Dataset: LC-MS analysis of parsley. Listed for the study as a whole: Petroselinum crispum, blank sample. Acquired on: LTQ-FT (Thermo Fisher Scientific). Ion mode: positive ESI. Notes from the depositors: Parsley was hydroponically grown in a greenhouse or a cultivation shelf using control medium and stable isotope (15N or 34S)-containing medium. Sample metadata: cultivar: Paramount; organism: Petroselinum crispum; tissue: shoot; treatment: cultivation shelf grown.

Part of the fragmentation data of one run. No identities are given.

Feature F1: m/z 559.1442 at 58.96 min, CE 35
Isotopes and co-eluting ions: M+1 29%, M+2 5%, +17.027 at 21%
181.2011	11
231.1131	11
271.2338	14
331.0417	24
392.4010	16
419.3763	14
446.0341	13
475.2629	11
484.1635	24
494.3344	16
499.2094	14
509.5368	18
511.6079	11
515.7045	15
523.1903	11
524.5572	20
529.3580	19
533.5098	13
538.0377	13
541.4133	100
542.3087	71
550.9142	20

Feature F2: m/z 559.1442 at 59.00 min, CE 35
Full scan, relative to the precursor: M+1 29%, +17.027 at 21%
229.2075	10
257.2468	10
298.2059	10
308.2437	10
311.2241	12
350.1609	11
377.2240	14
389.2902	13
391.3401	12
459.0071	13
460.5549	14
473.2736	24
485.0558	17
487.1761	15
508.8954	9
515.1329	13
525.6232	16
527.5575	19
530.3128	21
531.3473	15
540.4651	100
541.3768	42

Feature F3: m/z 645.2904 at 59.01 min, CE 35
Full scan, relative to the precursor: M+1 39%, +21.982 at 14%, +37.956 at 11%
448.2036	4
460.2512	2
480.2279	2
490.2435	5
492.2705	9
522.2488	36
523.2754	9
524.3792	3
595.3508	4
612.4178	8
613.3328	100

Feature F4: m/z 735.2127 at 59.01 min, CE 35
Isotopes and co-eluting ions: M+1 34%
271.0823	100
487.2726	7
519.1138	35

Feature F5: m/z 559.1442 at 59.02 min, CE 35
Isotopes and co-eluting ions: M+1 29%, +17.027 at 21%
311.0885	19
336.3253	13
360.2289	11
379.2465	27
390.4725	15
396.3807	25
400.2551	24
406.3640	11
416.2269	23
419.2803	25
422.3815	22
471.3294	17
499.3680	18
515.4212	15
522.5842	41
523.4376	12
532.4443	23
541.5073	100
542.3218	92
543.4297	22
548.9938	13
552.0435	12

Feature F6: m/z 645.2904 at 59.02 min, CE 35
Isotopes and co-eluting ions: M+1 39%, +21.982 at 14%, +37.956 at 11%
448.1877	3
460.3361	2
490.2937	4
492.2938	8
522.2667	26
523.2769	8
595.3560	3
613.2715	100
614.2851	38

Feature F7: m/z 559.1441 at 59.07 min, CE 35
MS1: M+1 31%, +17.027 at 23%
231.1519	12
271.1342	11
367.2068	11
374.8740	12
384.9048	13
388.2611	31
395.1313	17
397.8022	13
405.8103	16
442.8269	15
479.8934	11
481.1346	12
485.1335	12
486.1266	22
494.7780	12
515.4750	22
523.4297	31
531.5359	16
537.4885	27
540.3372	44
541.2337	100
544.9573	19

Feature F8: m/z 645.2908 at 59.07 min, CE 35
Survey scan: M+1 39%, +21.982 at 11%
448.2037	3
460.3592	2
490.3257	5
492.3866	8
522.2706	34
523.3336	8
595.3126	4
613.2578	100
627.0839	2

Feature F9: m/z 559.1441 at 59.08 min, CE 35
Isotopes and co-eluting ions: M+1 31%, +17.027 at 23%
202.9889	16
230.2430	14
335.1364	17
365.2733	14
391.2187	20
393.2520	18
427.4267	15
428.3239	19
445.2390	15
489.5009	17
499.3027	21
506.4809	14
516.3283	17
517.4067	22
523.6877	24
524.7139	34
541.3714	100
542.1219	49
542.8727	35
543.7857	21
544.5981	29
550.3120	24

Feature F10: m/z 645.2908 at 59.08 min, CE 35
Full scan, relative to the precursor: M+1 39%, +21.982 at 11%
448.1749	2
490.2496	3
492.2800	8
493.2967	2
522.2543	28
523.3545	9
595.4001	3
613.3010	100
614.3936	33

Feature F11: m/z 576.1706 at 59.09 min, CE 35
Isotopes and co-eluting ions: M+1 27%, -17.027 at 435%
254.9327	4
271.2238	7
375.3960	5
394.4159	17
395.1522	100
439.4974	5
457.3439	6
476.2426	5
490.4589	4
500.0775	7
509.3851	5
515.5719	6
516.3190	11
526.2632	6
531.3337	11
532.4255	7
540.4987	5
543.2150	5
544.3643	21
548.2702	4
557.4473	21
558.4927	60

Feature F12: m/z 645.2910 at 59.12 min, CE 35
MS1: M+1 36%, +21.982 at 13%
448.2773	3
480.2001	2
490.3761	4
492.3138	9
493.3064	2
522.2547	31
523.2958	9
595.3754	3
613.3318	100
614.3055	38

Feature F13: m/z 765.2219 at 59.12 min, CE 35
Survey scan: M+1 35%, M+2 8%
229.1638	2
258.0830	5
286.1662	3
301.1060	100
343.2773	3
463.1622	6
505.2338	5
517.2300	5
531.1829	3
549.1367	56
629.4279	3
630.4196	6
679.1304	9
747.3266	2

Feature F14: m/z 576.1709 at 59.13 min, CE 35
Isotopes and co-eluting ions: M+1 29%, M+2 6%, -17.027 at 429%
255.1459	8
271.0675	5
285.3058	7
307.9783	4
383.2185	7
394.4736	54
395.1282	94
423.0895	5
442.1798	7
475.4483	4
484.4883	14
516.3317	11
523.4604	8
529.1041	5
531.4390	7
532.4351	13
533.5595	5
540.5421	5
543.3006	13
544.3302	30
557.4274	57
558.4954	100

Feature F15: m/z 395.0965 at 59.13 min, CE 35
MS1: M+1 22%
119.0256	4
126.9920	7
146.9736	100
165.0286	5
213.0490	4
231.0051	31
273.1263	7
291.1639	6
376.4202	3
377.2850	13

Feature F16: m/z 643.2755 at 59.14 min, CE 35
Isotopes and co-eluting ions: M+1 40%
478.3364	4
490.4208	2
520.3358	3
522.2795	100
611.2820	20
625.3556	3

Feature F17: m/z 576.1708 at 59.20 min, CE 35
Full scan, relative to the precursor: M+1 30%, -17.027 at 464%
255.1185	6
360.7001	4
375.2474	6
377.0850	4
391.4633	5
394.4311	8
395.1275	100
414.4926	4
422.3306	6
429.2465	5
438.0996	6
456.1163	6
519.1269	5
530.5057	5
531.3451	4
540.4033	5
544.0619	18
547.5933	5
557.4191	22
558.5615	81
559.5583	6
566.9885	4

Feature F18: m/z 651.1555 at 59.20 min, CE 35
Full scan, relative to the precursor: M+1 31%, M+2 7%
271.0579	100
403.2018	3
433.2145	4
475.2792	3
519.1326	56
565.1186	5
633.3243	2

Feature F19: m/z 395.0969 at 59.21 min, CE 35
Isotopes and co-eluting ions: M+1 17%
119.0141	4
127.0030	7
146.9483	100
164.9996	5
212.9458	5
231.0934	32
255.0109	3
273.1178	8
291.1953	7
377.2233	12

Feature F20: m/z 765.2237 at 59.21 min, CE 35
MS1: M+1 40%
229.0575	2
258.1380	4
286.1557	5
301.0783	100
343.1151	3
463.1837	6
505.1246	5
517.3024	6
531.3388	3
549.2234	60
630.3360	5
679.1940	11
721.1703	3
747.2079	4

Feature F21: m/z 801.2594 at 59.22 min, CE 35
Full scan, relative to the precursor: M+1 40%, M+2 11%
229.0036	6
258.0618	7
271.1291	24
286.2322	6
301.1177	88
403.3297	34
421.1343	29
476.3529	6
535.6389	6
565.5339	5
615.4221	6
625.3313	7
651.2118	38
669.2701	14
756.4891	6
765.9197	6
768.4827	13
770.2546	9
779.7677	8
782.4079	35
783.2293	100
790.9460	10

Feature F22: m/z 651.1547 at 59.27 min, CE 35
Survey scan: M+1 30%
271.0764	100
433.1200	5
475.2391	3
519.1443	55
565.2034	5

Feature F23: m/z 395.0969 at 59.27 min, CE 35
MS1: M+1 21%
119.0171	4
126.9410	5
146.9565	100
165.0025	6
187.0981	2
213.0298	5
231.0835	34
255.0945	3
273.1275	6
291.1841	5
359.0560	3
376.3816	3
377.2630	13

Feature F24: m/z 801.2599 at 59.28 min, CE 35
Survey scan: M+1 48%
271.0722	7
285.7762	7
301.1271	50
374.1899	5
395.2498	5
403.2366	36
421.2761	14
425.7216	4
475.2553	6
541.7659	6
586.5651	6
637.2042	5
638.3926	4
651.1460	24
668.8757	11
714.9582	9
749.1818	6
756.3577	4
765.5829	12
769.8305	5
782.5232	25
783.4279	100

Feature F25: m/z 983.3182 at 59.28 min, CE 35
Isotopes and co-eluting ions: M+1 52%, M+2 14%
313.3664	4
349.2592	10
367.2175	7
385.2529	7
403.1609	6
491.0188	5
519.2482	100
543.2385	5
615.1008	8
650.8449	3
717.4782	7
735.2705	28
819.2251	4
835.2479	3
897.4100	4
933.7914	5
939.5416	5
946.6066	7
947.4874	4
964.5643	16
965.4764	9
967.2102	6

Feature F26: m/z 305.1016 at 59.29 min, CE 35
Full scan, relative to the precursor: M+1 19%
203.0090	100

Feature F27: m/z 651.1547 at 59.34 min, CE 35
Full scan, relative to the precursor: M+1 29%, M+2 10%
271.0698	100
433.1797	5
475.2473	3
519.1670	65
521.2639	3
565.2253	6
633.3007	2

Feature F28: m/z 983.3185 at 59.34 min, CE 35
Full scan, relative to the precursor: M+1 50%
313.3743	9
349.1037	7
367.2326	14
385.1660	13
403.1807	7
454.3042	4
519.2390	100
521.2277	8
543.1841	6
553.3097	8
571.3866	10
717.2434	11
734.6390	7
735.3091	44
787.6663	4
801.1281	5
818.1953	4
819.3630	7
897.5084	5
947.3126	6
964.4412	12
965.2090	20

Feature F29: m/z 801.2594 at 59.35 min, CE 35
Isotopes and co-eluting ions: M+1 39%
271.0504	12
301.0615	68
302.0500	9
403.3544	10
407.3598	6
421.2973	11
552.5867	6
579.5198	10
603.8463	7
624.3497	14
628.5069	7
651.0956	40
669.4288	24
741.2850	8
757.3256	18
763.9012	6
765.0161	10
769.5939	8
777.9689	8
780.5245	8
782.4277	26
783.3163	100

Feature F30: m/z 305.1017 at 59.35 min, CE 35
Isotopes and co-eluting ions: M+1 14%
203.0155	100

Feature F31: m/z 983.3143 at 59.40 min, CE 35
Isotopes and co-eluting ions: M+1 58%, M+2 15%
313.1802	23
349.3210	14
367.1946	10
385.2841	5
403.3239	4
431.9616	5
505.1147	5
519.2543	100
520.0192	7
651.2195	4
717.4666	4
735.2374	35
784.2159	4
807.9253	4
848.3380	4
897.2434	9
928.3003	6
938.1594	3
939.5083	11
951.8644	10
964.4399	24
965.2344	25

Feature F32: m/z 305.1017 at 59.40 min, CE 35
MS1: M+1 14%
202.9786	100

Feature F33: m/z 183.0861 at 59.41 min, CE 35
69.0050	4
98.9601	3
111.0018	3
128.9957	11
141.8481	10
146.9825	60
164.9607	100

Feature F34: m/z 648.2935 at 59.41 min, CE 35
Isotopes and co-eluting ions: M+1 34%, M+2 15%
263.1956	4
275.1222	3
291.0570	4
317.1591	5
373.1763	7
388.2782	3
399.2543	2
416.1046	3
444.2190	5
501.3381	11
519.2507	100
548.3007	4
573.4428	26
615.2109	5
629.4449	7
630.4089	14

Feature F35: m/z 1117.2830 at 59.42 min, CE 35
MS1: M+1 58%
456.5034	46
465.0715	38
599.4423	38
666.4468	40
716.3810	69
749.4707	29
792.6431	42
808.5945	43
903.5505	44
910.1891	72
918.5267	88
936.3539	64
955.5078	94
1016.2844	48
1036.7843	56
1042.1812	46
1066.4373	38
1072.4211	52
1080.9768	36
1093.8317	75
1098.5206	100
1099.4293	95

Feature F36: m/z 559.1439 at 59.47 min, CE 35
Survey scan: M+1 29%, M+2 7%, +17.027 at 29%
221.1567	17
270.9764	17
314.1575	15
357.4117	13
370.2433	24
412.4299	14
429.3251	16
442.3430	14
458.2145	16
469.4671	16
473.3565	17
477.3738	13
483.2187	23
485.2805	24
486.5486	17
502.7136	20
512.8307	22
523.4044	40
527.2390	16
540.3819	56
541.2844	100
544.5280	22

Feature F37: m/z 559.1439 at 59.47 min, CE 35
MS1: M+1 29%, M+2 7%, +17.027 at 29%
265.0190	15
271.1796	14
303.3456	19
344.3457	20
367.4551	24
378.3745	17
410.0709	17
413.4496	16
477.7983	18
485.0922	22
488.5105	14
499.2829	20
517.4615	15
521.5541	16
523.9181	17
541.5272	100
542.3815	82
543.2070	16
547.8276	18
550.2859	18
551.0166	13
551.6514	18

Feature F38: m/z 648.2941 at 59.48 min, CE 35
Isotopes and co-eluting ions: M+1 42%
258.1750	3
263.2023	3
275.2586	3
291.2072	3
317.2673	5
373.2772	6
388.2339	3
399.1603	2
444.1176	7
501.3972	10
502.3221	2
519.2545	100
548.3023	3
573.3312	20
603.3120	3
614.8149	3
615.5267	5
629.3008	6
630.3920	14

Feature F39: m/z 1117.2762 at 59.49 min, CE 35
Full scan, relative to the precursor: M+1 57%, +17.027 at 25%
499.5305	12
581.5896	9
589.3738	17
592.5749	11
621.3291	18
649.3237	26
710.9670	21
739.1766	14
755.3880	18
799.0956	12
868.6443	16
878.6035	12
893.3589	9
915.5629	28
936.0811	8
954.5470	12
980.8674	25
1037.0403	20
1084.3975	9
1086.8438	10
1098.0154	57
1098.8783	100

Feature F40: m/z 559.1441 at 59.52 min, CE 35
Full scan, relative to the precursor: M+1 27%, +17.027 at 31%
177.1049	21
339.8583	16
349.9763	15
367.3467	16
389.1963	14
411.4266	19
429.2482	34
456.4004	14
461.1107	14
477.7880	17
487.3546	17
500.4370	17
512.6776	15
513.3691	17
519.7538	22
523.6750	21
531.3061	17
536.4127	16
540.3533	72
541.3118	100
542.1702	28
550.4833	28

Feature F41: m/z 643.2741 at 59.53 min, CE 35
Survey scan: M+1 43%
478.3294	4
520.2923	3
522.2844	100
611.4151	3
625.3013	3

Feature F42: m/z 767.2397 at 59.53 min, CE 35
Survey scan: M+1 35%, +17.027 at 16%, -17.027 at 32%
270.9262	40
301.1589	74
302.0909	100
381.3646	19
399.2412	36
459.5256	33
486.4080	21
500.6690	19
518.6623	22
588.4026	19
595.3696	32
629.2089	30
633.5499	32
670.5180	36
705.4576	26
716.2619	31
722.6874	39
731.1110	24
733.6414	22
735.5129	42
748.6271	69
749.3184	90

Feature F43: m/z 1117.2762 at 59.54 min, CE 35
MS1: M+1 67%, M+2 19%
449.2889	40
571.2444	65
598.6175	75
599.3303	35
616.8856	26
834.8486	55
859.4086	75
874.6377	30
875.7523	67
897.5930	25
954.4490	39
964.3870	30
987.4105	86
1007.5774	40
1010.0059	35
1049.2859	58
1054.4906	44
1055.7377	25
1071.7476	72
1073.5662	28
1090.8052	100
1098.4156	60

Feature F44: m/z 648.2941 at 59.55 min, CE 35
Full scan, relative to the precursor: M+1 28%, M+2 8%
263.1573	4
275.1995	4
290.9766	3
317.3030	6
360.1340	2
373.2343	7
388.1424	3
399.3370	3
415.9253	2
444.1263	7
500.3356	3
501.3262	10
519.2759	100
548.3004	2
573.3045	26
603.2096	5
604.3898	3
615.3481	6
616.3698	2
629.2536	10
630.3354	15

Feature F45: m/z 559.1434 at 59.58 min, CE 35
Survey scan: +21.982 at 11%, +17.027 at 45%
245.1211	17
272.1506	13
296.8854	12
307.3133	13
311.3503	36
340.2094	20
425.0275	20
452.4041	16
458.2324	12
473.1144	20
478.0513	12
479.5438	11
484.3035	11
510.3646	17
513.1860	23
514.4048	18
515.3522	15
523.2484	12
527.1312	20
535.3262	16
540.3292	71
541.2396	100

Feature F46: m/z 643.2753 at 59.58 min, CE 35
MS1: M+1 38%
478.3380	4
520.2641	2
522.2834	100
611.2349	4
625.3387	3

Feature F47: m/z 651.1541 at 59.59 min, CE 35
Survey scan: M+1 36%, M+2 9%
271.1152	100
272.1635	12
403.2067	3
433.1201	5
475.1668	3
519.1663	59
520.2392	12
565.2150	5

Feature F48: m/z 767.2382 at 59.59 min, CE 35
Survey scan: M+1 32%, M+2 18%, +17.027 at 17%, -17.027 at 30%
258.0334	24
271.0718	40
301.2385	100
302.1587	36
303.2924	19
345.2855	19
445.1296	17
447.4447	17
615.5233	39
633.2947	46
643.2390	32
689.2486	22
715.3594	21
721.3346	52
730.9017	39
735.3261	18
737.4080	18
742.1173	18
743.9376	23
747.0307	17
748.8140	91
749.6074	19

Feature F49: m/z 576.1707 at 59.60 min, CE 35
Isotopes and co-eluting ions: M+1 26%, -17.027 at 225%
267.0604	8
393.3472	11
395.0525	100
402.8722	7
414.2331	8
421.0389	11
422.0796	16
423.2333	7
474.8273	12
515.0541	11
519.1090	8
522.8330	8
531.4521	23
533.4628	7
543.2874	12
544.2898	8
554.3370	11
557.4271	35
558.3413	71
565.7230	11
566.8823	15
568.0032	13

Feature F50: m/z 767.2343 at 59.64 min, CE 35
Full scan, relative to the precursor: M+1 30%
273.0411	27
301.1754	38
302.2806	24
303.3119	24
315.0596	24
557.2714	41
590.9230	28
599.4169	64
604.3467	26
615.1629	37
635.3459	22
638.4387	23
645.2344	37
650.5317	25
708.4188	39
713.3890	31
722.6463	77
723.5070	28
731.2138	28
737.0588	25
748.2198	100
749.0054	60

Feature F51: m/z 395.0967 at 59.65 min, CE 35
118.9305	4
126.9985	3
146.9469	100
165.0634	5
196.2039	3
231.1226	6
291.2059	13
348.4218	2
376.2540	5
377.2517	21

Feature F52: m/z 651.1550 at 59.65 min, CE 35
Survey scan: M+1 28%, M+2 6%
271.0962	100
272.1787	13
433.1169	4
475.1390	3
519.1509	61
520.2622	13
565.1103	6

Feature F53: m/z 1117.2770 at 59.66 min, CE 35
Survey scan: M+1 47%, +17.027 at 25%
457.4856	11
474.9445	12
571.6030	37
617.2357	27
679.4783	19
708.5883	20
833.4523	14
851.0997	12
891.9937	27
901.2310	13
918.9882	31
936.3989	13
971.2318	10
1006.1746	27
1041.3888	11
1058.3992	26
1087.2861	17
1090.6621	56
1099.4861	100
1100.1274	24
1101.3311	25
1103.2532	21

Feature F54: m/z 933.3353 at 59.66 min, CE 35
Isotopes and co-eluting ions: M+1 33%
271.1466	35
313.0365	6
349.2314	3
379.2437	3
397.2674	3
433.2781	5
519.1739	100
521.2861	3
543.2534	2
609.1824	3
625.6193	3
649.3606	7
660.7377	4
667.5582	15
682.4284	2
685.2968	27
709.4089	4
798.5668	2
897.5723	5
899.1184	3
914.4998	12
915.4065	7

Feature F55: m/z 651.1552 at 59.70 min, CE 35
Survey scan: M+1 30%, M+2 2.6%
271.0751	100
403.1852	3
433.1629	5
475.2086	2
519.2237	58
565.1218	4
633.3002	2

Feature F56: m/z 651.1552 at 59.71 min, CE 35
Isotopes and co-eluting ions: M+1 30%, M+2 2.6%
271.0798	100
272.1315	14
403.1263	2
433.0533	5
475.2028	2
519.1418	63
520.1756	15
565.1237	6

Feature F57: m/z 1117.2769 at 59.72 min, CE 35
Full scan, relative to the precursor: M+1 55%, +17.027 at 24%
335.3163	28
431.4453	29
588.4175	24
599.1649	29
618.3298	41
803.4910	28
833.2648	30
889.3093	42
892.1917	100
936.7340	33
937.9062	20
955.2343	22
955.9885	45
969.3275	20
980.5323	26
1041.0953	33
1050.5310	42
1055.3191	20
1063.6340	34
1073.5952	65
1082.2249	37
1099.6130	82

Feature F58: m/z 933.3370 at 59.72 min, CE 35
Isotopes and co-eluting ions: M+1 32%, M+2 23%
270.9953	34
313.1496	3
367.0532	3
433.2304	3
483.2769	3
519.1997	100
561.2283	3
590.8388	5
591.4936	3
649.4681	4
666.7489	2
667.5198	5
685.3135	25
799.1165	3
841.7928	2
852.9145	3
861.6555	4
878.2813	3
887.9514	3
896.3219	3
914.5853	14
915.5220	8

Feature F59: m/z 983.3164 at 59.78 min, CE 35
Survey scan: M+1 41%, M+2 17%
313.2023	5
349.2519	2
367.0934	5
385.0593	5
433.0482	7
474.8806	2
519.2295	100
571.0433	3
651.1436	7
717.3566	3
721.4603	2
735.2610	19
740.5511	3
901.3726	4
946.8425	2
964.4731	5
965.4882	5

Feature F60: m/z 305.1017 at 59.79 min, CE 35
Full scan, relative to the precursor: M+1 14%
202.9712	100

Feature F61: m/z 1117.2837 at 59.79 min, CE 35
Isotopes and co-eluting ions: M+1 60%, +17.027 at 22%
456.6831	51
472.4345	19
492.0785	28
617.1158	63
627.2958	19
666.3326	83
679.5540	52
680.5159	43
779.4404	19
822.4647	72
921.4208	67
936.2894	69
954.4160	64
971.7826	30
1002.2916	100
1031.4089	19
1045.9885	28
1056.5000	49
1062.6255	41
1081.4426	74
1088.7319	34
1099.6307	83

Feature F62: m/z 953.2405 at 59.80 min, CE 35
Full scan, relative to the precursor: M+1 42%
271.1659	33
271.9932	28
308.2719	8
395.2158	11
433.1569	20
434.3176	17
616.2503	8
661.2601	8
662.4763	7
760.1811	9
778.0868	20
795.4178	11
796.2809	100
840.4329	7
867.2999	9
868.0434	7
887.4457	8
891.9613	7
916.9291	14
927.7812	12
934.4688	23
935.6494	8

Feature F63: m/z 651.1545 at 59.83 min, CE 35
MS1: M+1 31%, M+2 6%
271.0507	100
403.2359	2
433.1609	5
475.1464	4
519.2183	61
565.0878	5
